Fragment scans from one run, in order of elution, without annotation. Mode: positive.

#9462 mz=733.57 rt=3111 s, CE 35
(571.39,100)
(570.63,32)
(553.33,14)
(715.59,9)
(612.10,8)
(658.10,5)
(573.34,5)
(544.32,4)
(680.57,4)
(667.47,4)

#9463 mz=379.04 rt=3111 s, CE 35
(310.96,100)
(310.01,31)

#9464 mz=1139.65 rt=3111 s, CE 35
(1081.59,100)
(1121.63,40)
(1010.54,3)
(1111.76,3)
(1053.73,3)

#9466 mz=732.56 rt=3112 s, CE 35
(570.34,100)
(552.49,9)

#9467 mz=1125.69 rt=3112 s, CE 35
(1066.64,100)
(1067.65,66)
(1106.65,20)
(1107.70,16)
(995.78,5)
(996.75,4)
(1096.72,3)
(995.16,3)
(1038.84,3)
(1097.76,2)

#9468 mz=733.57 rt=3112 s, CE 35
(571.56,100)
(570.78,56)
(553.45,28)
(715.21,13)
(645.56,7)
(622.26,7)
(552.31,7)
(521.45,6)
(501.38,5)
(587.45,5)

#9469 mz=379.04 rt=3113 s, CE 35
(311.03,100)
(309.95,35)

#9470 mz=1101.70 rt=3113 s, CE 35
(665.28,100)
(1083.68,34)
(647.42,27)
(485.30,22)
(1043.50,19)
(891.43,11)
(486.27,10)
(970.43,9)
(607.36,8)
(988.58,6)

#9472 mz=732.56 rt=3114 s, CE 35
(570.36,100)
(552.54,9)
(534.03,3)
(715.00,2)
(714.18,2)

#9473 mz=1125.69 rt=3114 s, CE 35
(1067.66,100)
(1066.60,77)
(1107.65,27)
(1106.61,17)
(996.62,7)
(1097.73,4)
(995.67,4)
(1039.58,4)
(1038.68,3)
(1096.75,2)

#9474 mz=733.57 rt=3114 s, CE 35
(571.45,100)
(570.36,36)
(553.50,18)
(716.32,13)
(715.49,9)
(559.49,7)
(621.42,7)
(521.55,6)
(567.76,6)
(401.34,6)

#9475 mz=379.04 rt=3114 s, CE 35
(311.07,100)
(310.00,30)

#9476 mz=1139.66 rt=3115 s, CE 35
(1081.57,100)
(1121.61,41)
(1010.67,4)
(1111.56,3)
(1053.62,2)

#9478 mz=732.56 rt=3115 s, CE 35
(570.37,100)
(552.66,13)
(714.82,4)
(571.07,2)
(686.31,2)

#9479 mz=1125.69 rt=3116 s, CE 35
(1066.60,100)
(1067.65,98)
(1107.68,26)
(1106.60,22)
(996.61,9)
(995.66,7)
(1097.70,4)
(1038.72,4)
(1039.71,3)
(1096.67,3)

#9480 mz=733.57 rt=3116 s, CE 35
(571.42,100)
(570.72,48)
(715.24,20)
(621.68,12)
(553.68,10)
(691.37,8)
(698.30,7)
(399.15,7)
(589.55,6)
(716.09,6)

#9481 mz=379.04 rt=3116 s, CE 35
(310.95,100)
(309.95,33)

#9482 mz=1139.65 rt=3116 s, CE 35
(1081.61,100)
(1121.65,39)
(1010.55,3)
(1111.82,2)
(1053.57,2)

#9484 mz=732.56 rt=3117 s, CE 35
(570.38,100)
(552.45,11)
(715.20,8)
(714.37,4)
(674.29,3)
(454.00,2)

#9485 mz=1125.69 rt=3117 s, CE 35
(1066.59,100)
(1067.67,51)
(1106.67,23)
(1107.66,14)
(995.68,7)
(996.73,4)
(1096.66,3)
(1038.72,3)
(1097.73,2)

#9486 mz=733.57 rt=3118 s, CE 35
(571.51,100)
(570.89,88)
(553.60,31)
(715.65,19)
(525.29,15)
(599.31,12)
(620.07,12)
(602.77,10)
(543.57,9)
(621.53,8)

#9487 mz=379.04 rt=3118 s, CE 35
(310.97,100)
(310.06,40)

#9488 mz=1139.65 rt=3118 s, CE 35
(1081.58,100)
(1121.59,38)
(1053.57,3)
(1010.68,3)
(1111.75,3)

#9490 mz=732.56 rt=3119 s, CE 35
(570.47,100)
(534.81,4)
(714.66,4)
(552.39,4)
(611.29,2)

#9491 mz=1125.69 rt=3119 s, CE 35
(1067.66,100)
(1066.75,86)
(1066.15,28)
(1106.70,27)
(1107.68,26)
(995.62,8)
(996.65,7)
(1038.72,5)
(1096.61,4)
(1039.76,3)

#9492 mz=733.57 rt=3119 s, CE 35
(571.48,100)
(570.67,36)
(715.48,9)
(631.45,8)
(553.62,7)
(355.20,6)
(552.53,4)
(517.51,4)
(519.52,4)
(676.47,4)

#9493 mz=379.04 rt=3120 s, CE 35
(310.97,100)
(309.97,33)

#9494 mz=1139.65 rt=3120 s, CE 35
(1081.56,100)
(1121.61,40)
(1010.51,5)
(1111.61,3)
(1053.74,2)

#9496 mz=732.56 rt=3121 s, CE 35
(570.36,100)
(552.45,6)
(714.45,3)
(534.43,2)

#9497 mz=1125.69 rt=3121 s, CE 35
(1066.63,100)
(1067.63,96)
(1106.68,25)
(1107.67,25)
(995.67,8)
(996.62,6)
(1097.61,4)
(1039.61,4)
(1038.64,3)
(1096.57,3)

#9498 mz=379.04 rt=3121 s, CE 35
(311.00,100)
(310.01,32)

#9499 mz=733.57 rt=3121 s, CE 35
(571.49,100)
(553.20,9)
(252.25,7)
(633.72,7)
(370.90,7)
(553.83,7)
(593.34,6)
(496.20,5)
(377.15,5)
(282.84,5)

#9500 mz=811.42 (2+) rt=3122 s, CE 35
(736.66,100)
(680.12,46)
(737.43,21)
(788.20,19)
(1165.63,12)
(1164.55,12)
(666.18,11)
(722.69,11)
(793.49,11)
(1065.51,8)

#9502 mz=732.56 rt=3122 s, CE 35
(570.38,100)
(552.51,18)
(714.53,10)
(611.02,4)
(620.51,3)
(704.15,3)
(715.39,3)
(723.19,2)
(690.63,2)
(536.82,2)

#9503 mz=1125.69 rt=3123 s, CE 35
(1066.88,100)
(1067.71,72)
(1107.67,27)
(1106.65,22)
(1066.14,20)
(995.66,6)
(996.54,6)
(1039.61,4)
(1097.72,4)
(1038.59,4)

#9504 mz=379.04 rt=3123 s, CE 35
(311.04,100)
(309.99,31)

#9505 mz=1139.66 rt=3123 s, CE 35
(1081.59,100)
(1121.68,34)
(1010.60,4)
(1121.05,4)
(1111.63,3)
(1053.74,2)

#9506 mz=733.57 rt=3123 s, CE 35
(571.32,100)
(715.47,57)
(570.42,32)
(621.45,20)
(553.52,12)
(653.31,11)
(718.56,8)
(707.87,8)
(689.68,7)
(576.50,6)

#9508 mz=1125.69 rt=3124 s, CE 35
(1066.69,100)
(1067.65,84)
(1106.65,25)
(1107.69,22)
(1065.97,14)
(995.58,7)
(996.61,5)
(1096.66,4)
(1038.74,4)
(1097.67,3)

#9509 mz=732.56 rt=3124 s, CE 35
(570.56,100)
(569.95,19)
(552.33,9)
(714.46,9)
(715.14,4)
(452.40,4)
(702.32,4)
(676.56,3)
(701.31,3)
(700.12,3)

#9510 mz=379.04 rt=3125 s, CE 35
(310.96,100)
(309.96,32)

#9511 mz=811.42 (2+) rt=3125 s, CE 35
(737.03,100)
(680.13,58)
(736.38,44)
(788.17,20)
(1165.61,19)
(1164.56,15)
(680.95,15)
(666.47,14)
(722.71,13)
(788.91,7)

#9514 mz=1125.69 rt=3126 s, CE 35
(1066.71,100)
(1067.64,93)
(1106.61,26)
(1107.67,25)
(1066.04,22)
(995.61,9)
(996.71,7)
(1038.73,4)
(1096.68,4)
(1039.68,3)

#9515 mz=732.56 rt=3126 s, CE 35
(570.43,100)
(552.38,13)
(707.20,9)
(676.37,8)
(519.32,7)
(533.66,6)
(482.58,6)
(595.08,5)
(611.32,5)
(552.98,5)

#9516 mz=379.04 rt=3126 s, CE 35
(311.02,100)
(310.14,42)

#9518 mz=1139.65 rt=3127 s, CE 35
(1081.58,100)
(1121.70,35)
(1010.50,5)
(1053.54,3)
(1111.47,3)

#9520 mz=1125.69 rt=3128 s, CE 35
(1066.61,100)
(1067.64,92)
(1107.75,23)
(1106.61,20)
(995.57,8)
(996.64,6)
(1038.68,4)
(1096.58,4)
(1097.68,3)
(1039.74,3)

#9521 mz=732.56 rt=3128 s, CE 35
(570.45,100)
(715.23,16)
(611.21,10)
(714.35,8)
(523.55,7)
(669.38,6)
(532.00,5)
(688.48,5)
(534.21,5)
(593.41,5)

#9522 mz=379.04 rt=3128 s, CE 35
(311.00,100)
(310.01,32)

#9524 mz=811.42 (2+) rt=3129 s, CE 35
(736.75,100)
(680.58,45)
(737.47,39)
(679.96,32)
(788.61,26)
(666.14,24)
(1165.55,19)
(1164.57,15)
(722.74,14)
(1066.60,12)

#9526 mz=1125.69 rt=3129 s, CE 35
(1066.70,100)
(1067.62,78)
(1106.70,22)
(1107.69,19)
(1065.92,9)
(995.50,8)
(996.67,6)
(1038.56,4)
(1039.64,4)
(1097.67,3)

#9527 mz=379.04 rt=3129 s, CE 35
(310.96,100)
(310.08,43)

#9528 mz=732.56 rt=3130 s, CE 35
(570.27,100)
(675.91,42)
(714.89,16)
(700.86,12)
(611.40,9)
(451.11,9)
(620.45,8)
(659.65,8)
(299.03,8)
(410.61,7)

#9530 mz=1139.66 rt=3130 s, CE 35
(1081.57,100)
(1121.62,38)
(1010.64,3)
(1111.60,3)
(1053.82,2)

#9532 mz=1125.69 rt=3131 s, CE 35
(1067.67,100)
(1066.70,87)
(1107.69,24)
(1106.66,22)
(1065.99,14)
(996.71,7)
(995.62,6)
(1038.73,5)
(1039.80,4)
(1097.73,4)

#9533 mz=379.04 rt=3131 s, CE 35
(310.97,100)
(309.97,30)

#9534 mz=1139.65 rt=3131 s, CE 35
(1081.61,100)
(1121.61,39)
(1080.95,9)
(1010.72,4)
(1111.55,3)
(1120.97,3)
(1053.54,3)

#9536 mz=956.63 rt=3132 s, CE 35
(615.50,100)
(669.13,32)
(597.52,29)
(668.01,27)
(460.98,27)
(305.19,24)
(429.02,22)
(614.77,20)
(340.95,20)
(866.62,19)

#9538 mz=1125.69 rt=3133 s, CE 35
(1066.59,100)
(1067.63,58)
(1106.65,23)
(1107.68,15)
(995.64,6)
(996.67,4)
(1038.79,3)
(1097.74,2)
(1096.65,2)
(1039.74,2)

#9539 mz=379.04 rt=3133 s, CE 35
(310.94,100)
(309.98,32)

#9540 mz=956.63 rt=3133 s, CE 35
(615.48,100)
(938.45,56)
(788.56,18)
(337.27,16)
(597.81,15)
(634.37,15)
(609.31,14)
(595.02,13)
(701.72,12)
(341.98,12)

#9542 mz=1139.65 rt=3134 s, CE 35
(1081.57,100)
(1121.63,38)
(1010.61,4)
(1053.65,3)
(1111.71,2)

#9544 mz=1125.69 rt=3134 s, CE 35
(1067.65,100)
(1066.57,95)
(1107.68,26)
(1106.66,20)
(996.65,8)
(995.62,7)
(1039.63,5)
(1097.73,5)
(1038.58,4)
(1096.64,3)

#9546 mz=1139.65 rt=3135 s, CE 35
(1081.58,100)
(1121.62,38)
(1010.60,4)
(1053.64,3)
(1111.61,3)

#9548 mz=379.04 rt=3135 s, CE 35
(310.98,100)
(309.97,32)

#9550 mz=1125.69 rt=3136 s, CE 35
(1067.65,100)
(1066.68,92)
(1107.68,28)
(1106.64,26)
(1065.94,14)
(995.64,8)
(996.61,7)
(1097.68,4)
(1039.67,4)
(1096.69,4)

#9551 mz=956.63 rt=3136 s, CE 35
(615.61,100)
(597.72,88)
(937.87,86)
(614.93,82)
(685.23,66)
(611.08,65)
(593.40,42)
(699.67,41)
(910.69,32)
(699.02,31)

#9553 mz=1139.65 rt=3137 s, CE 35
(1081.62,100)
(1121.61,40)
(1010.70,4)
(1111.78,3)
(1053.65,3)
(1082.66,2)

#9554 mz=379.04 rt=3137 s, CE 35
(310.96,100)
(309.98,30)

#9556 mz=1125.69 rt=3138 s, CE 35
(1066.59,100)
(1067.63,58)
(1106.63,22)
(1107.67,15)
(995.69,6)
(996.69,4)
(1096.69,4)
(1038.56,3)
(1097.79,2)
(994.96,2)

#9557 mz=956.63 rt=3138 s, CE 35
(615.58,100)
(703.55,25)
(897.54,23)
(937.92,22)
(911.00,22)
(326.12,20)
(848.16,19)
(537.42,18)
(898.23,17)
(657.59,17)

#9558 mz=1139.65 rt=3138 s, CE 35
(1081.59,100)
(1121.69,38)
(1010.60,4)
(1121.01,3)
(1111.55,3)
(1053.60,2)

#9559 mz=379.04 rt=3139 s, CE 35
(310.96,100)
(310.06,37)

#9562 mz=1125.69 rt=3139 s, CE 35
(1066.62,100)
(1067.65,56)
(1106.65,23)
(1107.70,15)
(995.64,8)
(1096.66,4)
(1038.67,3)
(996.74,3)
(1039.72,2)
(1097.81,2)

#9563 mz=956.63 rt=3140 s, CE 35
(615.51,100)
(324.93,54)
(520.72,54)
(669.25,53)
(938.79,47)
(699.44,45)
(816.52,41)
(813.30,36)
(685.11,33)
(836.50,32)

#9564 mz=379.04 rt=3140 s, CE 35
(311.01,100)
(310.02,32)

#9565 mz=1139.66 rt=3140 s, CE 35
(1081.56,100)
(1121.65,36)
(1121.03,4)
(1010.67,4)
(1053.55,3)

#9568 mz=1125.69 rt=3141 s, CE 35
(1066.88,100)
(1067.72,90)
(1107.68,28)
(1106.65,20)
(1066.14,19)
(995.64,8)
(996.68,7)
(1097.68,4)
(1039.66,4)
(1038.59,3)

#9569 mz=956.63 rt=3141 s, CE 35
(615.48,100)
(668.08,39)
(669.04,27)
(937.99,27)
(667.17,25)
(822.61,24)
(462.90,23)
(611.32,23)
(703.25,21)
(759.03,20)

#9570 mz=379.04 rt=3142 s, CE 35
(310.96,100)
(310.06,39)

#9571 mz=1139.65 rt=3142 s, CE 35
(1081.60,100)
(1121.58,46)
(1080.97,6)
(1010.64,4)
(1111.76,3)
(1053.50,2)

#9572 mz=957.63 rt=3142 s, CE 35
(939.52,100)
(661.40,71)
(761.08,55)
(670.11,46)
(677.03,43)
(840.52,40)
(373.17,40)
(431.92,38)
(911.74,37)
(910.51,36)

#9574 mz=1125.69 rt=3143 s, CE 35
(1066.67,100)
(1067.64,94)
(1106.68,26)
(1107.64,23)
(1065.95,14)
(995.69,8)
(996.62,7)
(1096.64,5)
(1039.60,4)
(1097.81,4)

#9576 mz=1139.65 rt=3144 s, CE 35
(1081.61,100)
(1121.62,38)
(1010.57,4)
(1053.63,3)
(1111.71,2)

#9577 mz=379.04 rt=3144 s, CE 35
(310.94,100)
(309.98,29)

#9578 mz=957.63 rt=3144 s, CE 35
(685.98,100)
(899.75,99)
(881.19,59)
(374.19,57)
(851.15,52)
(502.84,46)
(777.91,40)
(940.15,39)
(668.31,36)
(629.64,34)

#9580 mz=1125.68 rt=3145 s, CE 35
(1066.70,100)
(1067.66,74)
(1106.63,26)
(1107.70,19)
(1066.07,19)
(995.60,9)
(996.68,5)
(1038.65,3)
(1096.59,3)
(1039.71,3)

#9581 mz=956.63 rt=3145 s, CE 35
(615.55,100)
(669.32,24)
(611.26,22)
(327.27,19)
(610.18,19)
(939.05,18)
(839.07,17)
(877.28,16)
(938.33,14)
(927.62,14)

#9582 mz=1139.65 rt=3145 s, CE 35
(1081.61,100)
(1121.54,45)
(1081.00,17)
(1010.71,4)
(1111.56,3)
(1053.54,3)

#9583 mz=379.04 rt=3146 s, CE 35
(310.99,100)
(309.96,31)

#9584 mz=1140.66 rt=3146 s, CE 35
(1081.65,100)
(1082.63,75)
(1121.69,37)
(1122.65,30)
(1010.53,4)
(1011.66,3)
(1053.67,3)
(1111.68,3)
(1112.75,3)
(1054.81,2)

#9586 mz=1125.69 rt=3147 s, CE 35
(1066.59,100)
(1067.65,54)
(1106.65,24)
(1107.75,15)
(995.62,7)
(996.66,4)
(1096.65,3)
(1038.71,3)
(1039.66,2)
(1097.71,2)

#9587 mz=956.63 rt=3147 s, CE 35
(615.24,100)
(685.36,62)
(610.23,60)
(593.43,59)
(597.52,54)
(611.30,53)
(788.87,42)
(898.08,41)
(699.42,38)
(893.44,36)

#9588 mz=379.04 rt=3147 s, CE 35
(310.93,100)
(309.93,29)

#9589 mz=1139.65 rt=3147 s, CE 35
(1081.61,100)
(1121.66,35)
(1010.56,3)
(1111.78,3)
(1053.73,2)

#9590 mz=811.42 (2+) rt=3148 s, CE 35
(736.66,100)
(680.12,46)
(788.16,19)
(737.56,18)
(1164.59,17)
(722.70,14)
(1165.64,11)
(681.09,9)
(665.92,8)
(666.55,8)

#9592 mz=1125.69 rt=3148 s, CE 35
(1066.69,100)
(1067.65,64)
(1106.65,25)
(1107.74,18)
(1065.98,16)
(995.58,7)
(996.56,5)
(1096.59,4)
(1038.82,4)
(1039.77,3)

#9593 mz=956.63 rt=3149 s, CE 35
(615.44,100)
(897.74,48)
(938.08,39)
(597.56,36)
(699.66,26)
(461.60,23)
(444.89,21)
(912.05,20)
(920.50,17)
(497.26,17)

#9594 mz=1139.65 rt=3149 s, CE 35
(1081.65,100)
(1121.56,48)
(1081.03,14)
(1010.65,4)
(1053.54,3)
(1111.80,3)
(914.52,2)

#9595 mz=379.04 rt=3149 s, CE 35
(310.99,100)
(310.01,29)
